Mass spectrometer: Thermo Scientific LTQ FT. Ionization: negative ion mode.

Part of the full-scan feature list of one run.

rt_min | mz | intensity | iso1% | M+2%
22.84 | 482.186 | 3.3e3 | - | -
22.84 | 174.956 | 1.9e3 | - | -
22.88 | 423.151 | 7.2e3 | 19 | -
22.88 | 580.262 | 6.0e3 | 31 | -
22.92 | 460.162 | 2.6e3 | - | -
22.92 | 506.168 | 2.5e3 | - | -
22.99 | 160.957 | 5.7e3 | - | -
22.99 | 207.060 | 4.3e3 | - | -
23.03 | 219.966 | 3.5e3 | - | -
23.03 | 463.256 | 3.1e3 | - | -
23.03 | 633.242 | 2.1e3 | - | -
23.07 | 559.129 | 1.2e4 | 25 | -
23.07 | 665.106 | 1.1e4 | 30 | 60
23.07 | 460.914 | 6.8e3 | - | -
23.07 | 481.113 | 4.6e3 | - | -
23.07 | 350.918 | 4.2e3 | - | -
23.07 | 293.088 | 2.6e3 | - | -
23.07 | 733.093 | 2.6e3 | - | -
23.07 | 794.247 | 2.5e3 | 42 | -
23.07 | 787.269 | 2.1e3 | - | -
23.07 | 621.100 | 1.8e3 | - | -
23.11 | 727.248 | 6.3e3 | - | -
23.11 | 613.228 | 5.1e3 | 31 | -
23.11 | 627.117 | 2.6e3 | - | -
23.15 | 729.263 | 1.8e3 | - | -
23.19 | 757.259 | 3.4e3 | 32 | -
23.24 | 277.130 | 2.3e3 | - | -
23.33 | 903.247 | 2.9e3 | - | -
23.33 | 242.944 | 2.5e3 | - | -
23.37 | 385.151 | 8.3e3 | 17 | -
23.37 | 355.104 | 5.0e3 | 15 | -
23.37 | 439.183 | 3.6e3 | - | -
23.37 | 389.183 | 3.6e3 | - | -
23.37 | 1272.593 | 3.0e3 | - | -
23.42 | 401.110 | 4.3e3 | - | -
23.50 | 627.244 | 4.2e3 | 25 | -
23.50 | 641.260 | 2.9e3 | - | -
23.50 | 495.199 | 2.4e3 | - | -
23.50 | 503.176 | 1.8e3 | - | -
23.55 | 435.188 | 6.9e3 | 19 | -
